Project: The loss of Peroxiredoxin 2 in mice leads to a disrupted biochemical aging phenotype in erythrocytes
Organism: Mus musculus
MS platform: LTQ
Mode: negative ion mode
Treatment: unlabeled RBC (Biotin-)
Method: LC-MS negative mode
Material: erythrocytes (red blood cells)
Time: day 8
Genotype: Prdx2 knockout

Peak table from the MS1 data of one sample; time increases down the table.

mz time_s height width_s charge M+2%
432.4 338 5.3e3 5 - -
575.3 338 5.1e3 6 - -
679.4 338 3.9e3 6 - -
571.9 338 1.2e4 2 - -
650.2 338 1.0e4 3 - -
376.7 338 9.8e3 2 - -
361.0 338 9.4e3 3 - -
525.9 338 8.9e3 4 - -
775.6 338 7.7e3 2 - -
750.3 338 6.9e3 3 - -
687.7 338 5.5e3 2 - -
812.7 338 4.6e3 4 - -
590.3 339 8.7e3 4 - -
598.0 339 6.9e3 4 - -
746.6 339 6.0e3 3 - -
563.8 339 4.0e3 2 - -
836.0 339 1.4e4 5 - -
667.4 339 1.0e4 3 - -
226.4 339 8.5e3 5 - -
709.3 339 7.3e3 5 - -
822.1 339 7.2e3 8 - -
624.9 339 6.4e3 2 - -
596.7 339 4.8e3 3 - -
200.2 340 1.3e4 2 - -
468.8 340 1.2e4 2 - -
628.8 340 1.1e4 3 - -
615.0 340 9.7e3 2 - -
822.4 340 8.3e3 6 - -
555.3 340 6.4e3 3 - -
507.7 340 6.1e3 6 - -
225.1 340 5.0e3 4 - -
202.3 340 4.0e3 9 - -
496.9 340 1.2e4 2 - -
806.2 340 1.1e4 8 - -
328.4 340 1.1e4 4 - -
460.4 340 1.1e4 2 - -
418.6 340 7.9e3 2 - -
870.2 340 6.7e3 5 - -
539.5 340 6.5e3 4 - -
408.5 340 6.4e3 14 - -
400.5 340 5.7e3 2 - -
695.5 340 5.4e3 2 - -
160.1 340 4.5e3 4 - -
466.4 340 4.5e3 9 - -
292.1 340 2.6e3 2 - -
152.2 340 1.1e4 45 - -
538.6 340 9.3e3 5 - -
784.4 340 9.0e3 4 - -
223.2 340 8.5e3 2 - -
280.4 340 8.4e3 5 - -
341.4 340 8.2e3 5 - -
663.9 340 6.4e3 6 - -
258.6 340 5.5e3 6 - -
296.4 340 5.2e3 2 - -
467.6 340 4.6e3 4 - -
710.8 340 3.0e3 2 - -
506.2 341 1.3e4 4 - -
407.5 341 1.3e4 6 - -
821.3 341 9.8e3 13 - -
138.2 341 8.8e3 12 - -
349.4 341 8.6e3 4 - -
665.3 341 6.6e3 3 - -
413.2 341 6.0e3 9 - -
885.4 341 5.7e3 4 - -
431.5 341 5.1e3 3 - -
324.3 341 4.9e3 4 - -
302.7 341 4.8e3 3 - -
904.0 341 4.4e3 3 - -
385.3 341 3.8e3 6 - -
196.2 341 3.5e3 5 - -
392.6 341 1.3e4 5 - -
506.9 341 1.2e4 2 - -
719.6 341 9.1e3 4 - -
862.4 341 7.7e3 2 - -
819.0 341 7.6e3 2 - -
374.4 341 6.9e3 5 - -
323.1 341 6.2e3 5 - -
427.3 341 4.5e3 7 - -
523.7 341 4.3e3 5 - -
524.8 341 3.5e3 2 - -
582.6 341 3.2e3 5 - -
441.4 342 1.3e4 2 - -
398.8 342 8.7e3 5 - -
627.1 342 8.7e3 2 - -
461.3 342 8.6e3 2 - -
338.7 342 8.2e3 4 - -
680.0 342 7.9e3 2 1 -
496.1 342 7.3e3 5 - -
691.4 342 7.1e3 5 1 -
458.3 342 6.0e3 2 - -
668.8 342 5.7e3 5 - -
420.8 342 5.6e3 2 - -
263.3 342 3.8e3 5 - -
591.5 342 3.7e3 3 - -
902.5 342 3.0e3 4 - -
785.7 342 2.9e3 3 - -
513.6 342 1.2e4 2 - -
379.3 342 1.1e4 2 - -
419.5 342 9.4e3 6 - -
515.8 342 7.6e3 4 - -
527.3 342 7.5e3 3 - -
779.7 342 5.4e3 4 - -
632.6 342 5.1e3 7 - -
391.2 342 4.7e3 5 - -
438.7 342 4.2e3 5 - -
264.3 342 3.4e3 3 - -
689.0 342 3.2e3 4 - -
733.6 342 2.6e3 6 - -
514.8 342 9.8e3 3 - -
387.0 342 5.6e3 2 - -
531.9 342 3.9e3 2 - -
357.5 342 3.5e3 3 - -
204.2 342 2.9e3 3 - -
635.5 343 8.9e3 3 - -
448.5 343 6.6e3 8 - -
884.0 343 6.0e3 3 - -
340.6 343 4.6e3 4 - -
606.4 343 3.6e3 5 - -
872.0 343 2.7e3 4 - -
287.2 343 5.9e3 4 - -
555.8 343 5.7e3 4 - -
731.4 343 5.3e3 2 - -
534.7 343 5.3e3 2 - -
674.5 343 4.4e3 3 - -
721.7 343 4.3e3 3 - -
429.0 343 4.2e3 7 - -
628.3 344 1.2e4 5 - -
845.4 344 8.9e3 2 - -
369.3 344 8.9e3 2 - -
641.9 344 6.0e3 3 - -
471.5 344 5.8e3 4 - -
692.0 344 5.5e3 7 - -
862.9 344 5.4e3 3 - -
903.8 344 4.4e3 4 - -
745.5 344 3.8e3 6 - -
368.4 344 2.5e3 4 - -
228.3 344 1.1e4 8 - -
652.2 344 1.1e4 2 - -
393.4 344 8.1e3 4 - -
653.5 344 7.8e3 5 - -
160.5 344 6.3e3 4 - -
802.7 344 6.1e3 3 - -
694.4 344 5.6e3 6 - -
680.5 344 5.3e3 6 - -
140.2 344 4.2e3 10 - -
390.7 344 4.0e3 9 - -
382.4 344 3.4e3 7 - -
644.6 344 9.3e3 10 - -
326.5 344 7.6e3 8 - -
807.1 344 6.1e3 2 - -
416.3 344 4.9e3 5 - -
431.3 344 4.3e3 6 - -
688.2 344 4.1e3 3 - -
118.2 344 3.8e3 11 - -
456.6 344 3.7e3 3 - -
342.4 344 2.5e3 3 - -
677.8 345 5.8e3 4 - -
338.3 345 5.7e3 5 - -
668.1 345 5.1e3 3 - -
389.3 345 5.0e3 7 - -
465.6 345 4.3e3 12 - -
681.6 345 4.2e3 7 - -
274.1 345 3.2e3 6 - -
588.3 345 3.1e3 3 - -
275.2 345 2.8e3 5 - -
881.1 345 2.8e3 4 - -
709.1 345 9.0e3 4 - -
436.5 345 8.5e3 2 - -
717.0 345 8.3e3 6 - -
464.5 345 7.9e3 5 - -
804.3 345 7.9e3 8 - -
511.7 345 7.4e3 3 - -
508.1 345 4.6e3 5 - -
829.9 345 4.0e3 3 - -
705.1 345 4.0e3 5 - -
707.7 345 4.0e3 10 - -
643.2 345 3.4e3 4 - -
779.3 345 3.4e3 2 - -
449.5 345 2.7e3 6 - -
715.6 345 2.1e3 4 - -
664.7 346 9.8e3 6 - -
610.9 346 8.8e3 6 - -
294.3 346 7.6e3 3 - -
667.6 346 6.7e3 12 - -
386.6 346 6.6e3 4 - -
264.3 346 4.9e3 5 - -
462.5 346 3.5e3 9 - -
744.6 346 3.4e3 3 - -
752.5 346 3.2e3 5 - -
669.7 346 2.7e3 3 - -
904.1 346 2.5e3 4 - -
393.0 346 1.0e4 3 - -
358.3 346 8.9e3 3 - -
610.1 346 5.7e3 3 - -
629.4 346 5.4e3 6 - -
363.7 346 5.1e3 5 - -
765.3 346 4.9e3 5 - -
723.5 346 4.8e3 6 - -
353.7 346 3.4e3 4 - -
376.4 346 3.2e3 9 - -
